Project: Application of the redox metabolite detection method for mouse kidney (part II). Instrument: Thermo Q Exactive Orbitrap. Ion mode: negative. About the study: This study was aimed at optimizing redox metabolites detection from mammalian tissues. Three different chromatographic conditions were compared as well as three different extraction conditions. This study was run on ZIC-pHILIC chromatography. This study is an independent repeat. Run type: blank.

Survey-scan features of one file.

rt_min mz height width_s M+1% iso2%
10.60 358.841 2.0e5 12 - -
10.60 218.944 1.7e5 20 - -
10.60 152.918 1.7e5 26 - -
10.60 456.807 9.9e4 13 - -
10.60 374.899 9.7e4 9 - -
10.60 330.892 9.4e4 10 - -
10.60 196.885 9.2e4 11 - -
10.60 254.911 9.0e4 11 - -
10.60 134.916 8.9e4 28 - -
10.60 120.938 8.6e4 13 - -
10.60 380.823 8.5e4 17 - -
10.60 232.883 8.3e4 14 - -
10.60 253.914 8.2e4 10 - -
10.60 271.925 8.1e4 8 - -
10.60 254.856 7.4e4 18 - -
10.60 176.933 7.1e4 20 - -
10.60 402.805 6.5e4 22 - -
10.60 434.825 6.1e4 9 - -
10.60 330.842 5.9e4 11 - -
10.60 320.883 5.8e4 9 - -
10.64 336.859 2.7e5 15 - -
10.64 98.956 2.4e5 22 - -
10.64 348.903 1.4e5 13 20 31
10.64 218.905 1.1e5 17 - -
10.64 196.976 6.9e4 22 - -
10.64 272.922 5.9e4 13 - -
10.68 258.882 9.4e4 34 - -
10.68 300.866 7.6e4 21 - -
10.68 111.009 5.7e4 59 - -
10.71 138.971 1.6e5 20 - -
10.71 264.899 1.4e5 41 - -
10.71 378.871 7.8e4 27 - -
10.71 116.983 7.2e4 26 - -
10.71 499.149 6.8e4 15 12 -
10.71 309.174 6.7e4 57 - -
10.71 439.113 6.7e4 28 - -
10.75 258.893 7.3e4 22 - -
10.75 276.847 6.3e4 22 - -
10.75 485.134 5.9e4 28 34 -
10.79 173.118 6.1e4 17 - -
10.97 233.924 5.7e4 4 - -
11.08 76.970 3.3e5 50 - -
11.08 312.914 6.9e4 17 - -
11.11 90.971 3.7e5 11 - -
11.15 197.987 2.4e5 24 - -
11.19 112.999 5.8e4 163 - -
11.26 294.904 1.6e5 98 - -
11.26 334.896 1.1e5 97 - -
11.26 138.941 9.9e4 129 - -
11.26 156.955 6.5e4 52 - -
11.29 96.977 2.0e5 17 - -
11.29 154.966 6.0e4 28 - -
11.33 244.906 1.3e5 107 - -
11.33 238.889 6.4e4 10 - -
11.33 144.962 6.3e4 61 - -
11.37 138.985 1.5e5 26 - -
11.44 259.853 7.7e4 20 - -
11.44 261.853 6.9e4 14 - -
11.44 211.145 6.4e4 94 - -
11.48 315.848 2.1e5 23 - -
11.48 316.847 2.1e5 23 - -
11.48 312.849 1.8e5 22 13 65
11.48 300.844 7.4e4 8 - -
11.48 242.867 6.7e4 22 - -
11.48 182.009 5.8e4 44 - -
11.50 235.871 7.2e4 27 - -
11.51 159.894 3.6e5 24 - -
11.51 160.893 3.5e5 26 - -
11.51 156.895 3.5e5 24 - -
11.51 158.893 2.3e5 24 - -
11.51 94.993 2.0e5 134 - -
11.51 241.870 1.4e5 22 - -
11.51 317.849 1.2e5 23 - -
11.51 320.851 1.0e5 21 - -
11.51 260.852 9.3e4 21 - -
11.51 302.845 7.6e4 19 - -
11.53 318.848 2.9e5 23 - -
11.55 164.895 2.5e5 24 - -
11.55 161.894 2.2e5 22 - -
11.55 262.852 1.3e5 21 - -
11.55 166.957 1.1e5 163 - -
11.55 256.854 9.4e4 15 - -
11.55 197.166 6.1e4 87 - -
11.55 159.103 6.1e4 41 - -
11.58 116.080 5.9e4 74 - -
11.66 250.153 8.8e4 75 - -
11.66 199.000 7.6e4 246 - -
11.73 96.977 1.7e5 28 - -
11.73 180.958 1.3e5 122 - -
11.73 328.879 1.2e5 99 - -
11.80 262.907 1.8e5 99 - -
11.84 73.029 4.0e5 133 - -
11.84 222.915 3.1e5 123 - -
11.84 310.877 8.3e4 50 - -
11.84 156.955 6.6e4 54 - -
11.87 90.971 4.1e5 129 - -
11.91 246.930 1.2e5 100 - -
11.91 207.012 5.8e4 13 - -
11.95 204.913 2.0e5 118 - -
12.06 206.950 2.8e5 144 - -
